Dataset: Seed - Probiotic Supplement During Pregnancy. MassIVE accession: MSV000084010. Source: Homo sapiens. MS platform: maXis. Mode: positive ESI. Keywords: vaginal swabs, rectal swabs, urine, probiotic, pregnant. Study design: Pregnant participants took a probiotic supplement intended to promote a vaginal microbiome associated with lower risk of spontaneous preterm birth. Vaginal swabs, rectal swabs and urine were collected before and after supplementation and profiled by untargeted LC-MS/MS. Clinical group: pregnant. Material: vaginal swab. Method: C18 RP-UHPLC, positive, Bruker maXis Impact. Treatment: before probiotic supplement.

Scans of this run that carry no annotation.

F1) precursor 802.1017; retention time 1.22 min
179.0674,5|181.0820,100|182.0845,10|183.0974,30|644.0110,6

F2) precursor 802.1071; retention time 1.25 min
179.0665,7|181.0824,100|182.0838,14|183.0973,40|184.1049,5|644.0120,12

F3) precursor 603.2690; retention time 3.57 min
227.0575,69|228.0620,6|245.0681,51|263.0792,16|415.1630,100|416.1658,23|417.1666,5

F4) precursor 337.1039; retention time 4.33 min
281.2701,4|335.1811,100|337.1037,21

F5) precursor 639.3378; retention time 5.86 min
211.0937,5|337.2729,32|338.2736,8|437.2145,9|451.2247,17|452.2346,5|636.4371,5|637.3368,5|639.3356,100

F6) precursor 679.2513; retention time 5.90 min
149.0581,5|337.1049,69|338.1059,12|365.1349,100|365.1909,5|366.1380,17|367.2029,9|367.2420,4

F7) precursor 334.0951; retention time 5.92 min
105.0319,75|106.0347,6|149.0580,100|150.0622,8|160.9897,60|161.9935,6|179.0001,30|197.0102,15|215.0206,4|249.0416,6|267.0528,5

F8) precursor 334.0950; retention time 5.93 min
105.0316,68|149.0580,100|150.0624,10|160.9885,39|161.9931,5|178.9994,18|197.0098,9|211.0645,5|249.0414,7|267.0602,4

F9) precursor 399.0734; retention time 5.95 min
105.0333,6|149.0602,7|160.9897,15|195.0686,5|319.1922,15|325.1980,7|337.0980,6|337.2028,58|338.2086,21|339.2597,7|355.2145,100|356.2224,13|361.2312,42|362.2424,8|371.0768,7|373.2230,61|374.2180,9|379.3157,12

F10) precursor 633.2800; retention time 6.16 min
320.1370,10|337.0983,3|633.2809,100

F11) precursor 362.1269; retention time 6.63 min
105.0320,100|106.0359,8|160.9884,16|163.0740,73|164.0775,8|179.0021,11|243.0967,28

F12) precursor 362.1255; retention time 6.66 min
105.0321,100|106.0360,4|163.0735,89|164.0770,10|178.9987,5|243.0981,45

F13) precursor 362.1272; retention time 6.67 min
105.0318,100|106.0370,6|160.9885,13|163.0738,71|164.0762,9|179.0023,9|243.0967,46

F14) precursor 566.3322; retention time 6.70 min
89.0581,8|102.0663,4|121.0657,5|133.0826,6|288.1450,4|365.1464,4|371.1621,9|495.2571,6|507.2756,4|534.3336,11|537.7969,4|563.3098,4|563.3554,6|563.4973,4|563.9957,11|564.3239,13|564.6524,4|566.3303,100

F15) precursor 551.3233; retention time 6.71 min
71.0848,4|89.0560,7|102.0678,4|133.0860,10|144.0792,4|171.0996,4|193.1224,8|233.0671,4|291.2297,4|319.1936,4|365.1322,4|371.1659,5|375.1999,5|407.2014,5|548.3812,8|549.3195,24|549.6475,14|551.3190,100

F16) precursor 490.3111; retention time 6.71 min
133.0871,5|337.2091,7|365.1468,27|366.1422,7|369.1412,4|371.1609,4|377.1595,4|383.1551,21|401.1666,24|402.1734,9|419.1787,13|487.3162,4|488.3094,6|490.3091,100

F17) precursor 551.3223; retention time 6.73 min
133.0859,5|209.0793,6|321.2429,7|337.2124,5|344.2291,5|522.9645,5|549.3162,20|549.6365,6|551.3223,100

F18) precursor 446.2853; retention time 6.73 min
109.0979,7|319.1927,7|337.2029,6|365.1434,11|383.1530,11|402.1728,7|443.2699,7|443.7833,10|446.2825,100

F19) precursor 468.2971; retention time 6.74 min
102.0655,5|133.0840,6|219.1776,5|319.1925,17|337.2037,10|338.2013,4|343.2238,8|465.3020,8|468.2977,100

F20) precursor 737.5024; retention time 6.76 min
133.0822,1|451.2229,1|705.4191,3|705.9191,2|706.4214,2|734.4205,1|734.9208,1|735.4292,1|735.9260,1|737.5026,100

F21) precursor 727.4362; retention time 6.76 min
89.0599,3|133.0840,6|247.2020,2|657.4300,2|662.4039,1|724.4236,3|724.9525,2|727.4341,100

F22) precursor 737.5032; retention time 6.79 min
319.1926,1|337.2024,2|734.4263,1|735.4141,1|737.5025,100

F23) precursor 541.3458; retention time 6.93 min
89.0582,2|133.0851,6|149.1312,1|335.1916,2|341.2015,1|379.1583,2|397.1744,2|403.1729,1|415.1844,4|433.1910,1|538.3400,3|538.8367,1|539.3325,1|541.3439,100

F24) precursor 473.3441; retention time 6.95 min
472.3008,1|472.7996,1|473.2054,1|473.3443,100

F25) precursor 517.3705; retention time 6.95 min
89.0593,1|385.1823,1|395.1322,1|454.1660,1|515.3536,1|517.3710,100

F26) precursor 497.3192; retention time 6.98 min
89.0581,2|117.0885,1|133.0846,2|379.1601,4|385.1776,2|415.1813,3|433.1947,2|494.3119,3|494.8166,2|495.3224,2|497.3176,100

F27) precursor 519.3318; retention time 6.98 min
517.3714,100|519.3312,95

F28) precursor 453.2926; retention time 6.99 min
89.0582,5|133.0850,5|385.1774,5|450.2825,5|450.7808,3|451.2870,3|453.2915,100

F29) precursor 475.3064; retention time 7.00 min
472.2939,5|473.3443,100|475.3059,94

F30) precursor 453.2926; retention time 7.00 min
89.0573,3|102.0657,2|133.0856,4|233.0675,2|335.1877,3|379.1655,2|385.1796,2|450.2844,7|450.7851,5|453.2926,100
